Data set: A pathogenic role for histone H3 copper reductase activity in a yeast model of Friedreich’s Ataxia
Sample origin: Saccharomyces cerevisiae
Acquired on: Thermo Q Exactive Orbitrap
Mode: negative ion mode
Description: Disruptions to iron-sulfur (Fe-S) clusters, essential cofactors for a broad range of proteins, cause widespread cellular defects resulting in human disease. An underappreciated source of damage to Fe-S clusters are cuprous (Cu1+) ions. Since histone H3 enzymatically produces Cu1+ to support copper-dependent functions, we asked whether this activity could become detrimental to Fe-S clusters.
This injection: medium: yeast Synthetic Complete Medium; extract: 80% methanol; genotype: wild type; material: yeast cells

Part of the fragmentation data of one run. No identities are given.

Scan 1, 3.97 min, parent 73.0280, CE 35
m/z  Relative intensity
73.0280  100

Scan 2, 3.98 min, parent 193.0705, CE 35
m/z  Relative intensity
133.0490  100
151.0855  46
74.0233  20
87.0072  10
177.0651  8
96.0521  8
114.9348  7
150.9639  7

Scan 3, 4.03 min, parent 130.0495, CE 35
m/z  Relative intensity
88.0389  100
130.0495  12

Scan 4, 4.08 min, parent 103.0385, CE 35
m/z  Relative intensity
59.0124  100
60.0077  30
103.0385  18
57.0332  3

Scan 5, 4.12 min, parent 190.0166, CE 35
m/z  Relative intensity
113.0706  100
113.0424  47
87.0075  44
112.0387  42
85.0281  20
59.0123  16
111.0073  12
113.0354  11
147.0472  10
120.0441  9
73.0280  8
174.8543  8
60.0164  7

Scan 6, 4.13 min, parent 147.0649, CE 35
m/z  Relative intensity
75.0072  100
59.0124  88
61.0167  85
70.0283  34
71.0318  24
60.0157  22
72.9917  11
131.0333  9
57.0331  9
101.0429  8
133.9685  8
130.1257  7
72.8770  7

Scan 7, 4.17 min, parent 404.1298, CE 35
m/z  Relative intensity
160.0601  100
116.0338  75
74.0232  66
70.0284  20
98.0232  13

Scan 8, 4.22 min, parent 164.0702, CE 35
m/z  Relative intensity
147.0437  100
164.0703  54
72.0076  31
148.0471  5

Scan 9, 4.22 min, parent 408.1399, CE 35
m/z  Relative intensity
164.0703  100
110.0233  49
200.0552  31
147.0438  30
243.0614  22
152.0339  12
111.0186  10
140.0338  8
153.0292  6
72.0076  5

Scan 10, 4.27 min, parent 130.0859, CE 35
m/z  Relative intensity
130.0858  100
88.0389  1
84.0803  1

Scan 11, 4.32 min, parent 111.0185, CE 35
m/z  Relative intensity
111.0186  100
91.0388  1
59.0124  1
94.0736  1

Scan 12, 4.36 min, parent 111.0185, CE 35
m/z  Relative intensity
68.9943  100
69.0331  9
85.0282  5
86.0235  3
65.0927  3

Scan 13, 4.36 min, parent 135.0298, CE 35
m/z  Relative intensity
135.0297  100
92.0239  43
65.0130  1

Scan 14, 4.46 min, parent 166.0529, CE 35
m/z  Relative intensity
166.0529  100
79.9558  32
80.9637  3
122.0709  3
68.9943  2

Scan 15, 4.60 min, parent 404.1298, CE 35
m/z  Relative intensity
128.0338  100
160.0602  48
110.0233  41
200.0552  27
74.0233  20
59.0124  19
243.0616  17
116.0339  16
111.0185  10
152.0343  10
118.0496  9
116.0702  8
153.0295  6
230.1132  6

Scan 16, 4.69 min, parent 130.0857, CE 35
m/z  Relative intensity
130.0858  100
84.0803  1

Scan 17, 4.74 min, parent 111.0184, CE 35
m/z  Relative intensity
111.0186  100
73.0598  2

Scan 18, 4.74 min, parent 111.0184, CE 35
m/z  Relative intensity
68.9943  100
85.0280  17
69.0331  8
71.0125  4

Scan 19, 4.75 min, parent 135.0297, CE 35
m/z  Relative intensity
135.0298  100
92.0240  45
73.0281  5
87.0436  2
59.0123  2
103.0387  2
93.0273  1
85.0279  1

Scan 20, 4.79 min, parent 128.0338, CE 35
m/z  Relative intensity
128.0338  100
82.0283  3
84.0443  1
100.9504  1
110.9461  1

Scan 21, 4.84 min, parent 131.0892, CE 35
m/z  Relative intensity
131.0894  100
85.0273  1

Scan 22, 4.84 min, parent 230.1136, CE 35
m/z  Relative intensity
116.0702  100
212.1047  63
115.0862  52
98.0232  35
127.0862  31
114.0183  31
113.0341  31
230.1151  24
74.0233  22
96.0076  20
129.1018  17
168.1015  15
169.0969  14
186.1266  14

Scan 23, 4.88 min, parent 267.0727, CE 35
m/z  Relative intensity
135.0297  100
267.0727  19

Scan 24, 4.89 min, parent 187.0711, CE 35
m/z  Relative intensity
125.0705  100
145.0604  85
127.0498  83
58.0284  33
187.0710  32
169.0605  18
128.0337  17
101.0705  12
144.1015  8
143.0811  8
170.0807  6
126.0741  3

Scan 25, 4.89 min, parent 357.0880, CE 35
m/z  Relative intensity
78.9575  100
96.9681  37
357.0883  8

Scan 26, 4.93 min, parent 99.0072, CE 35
m/z  Relative intensity
56.9944  100
60.9916  64
71.0123  12
73.0279  10
55.0175  9
73.0393  6
57.0332  5
59.0125  5
83.0127  5
53.8986  3

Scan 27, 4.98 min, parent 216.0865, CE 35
m/z  Relative intensity
157.0759  100
88.0389  53
146.0810  35
200.0920  12
74.0232  12
176.0916  11
132.0441  10
71.0122  7
131.0447  6
141.0655  6
201.0657  6
175.0865  6
116.0707  4
144.0441  4

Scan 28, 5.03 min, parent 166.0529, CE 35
m/z  Relative intensity
166.0529  100
79.9558  34
122.0708  9
68.9942  3
80.9636  3
107.0476  2

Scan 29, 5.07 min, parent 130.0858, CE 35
m/z  Relative intensity
130.0858  100
92.0653  1
76.9801  1
88.8806  1

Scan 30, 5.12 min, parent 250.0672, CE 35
m/z  Relative intensity
61.9869  100
187.0711  30
127.0498  12
145.0603  11
125.0704  10
169.0604  8
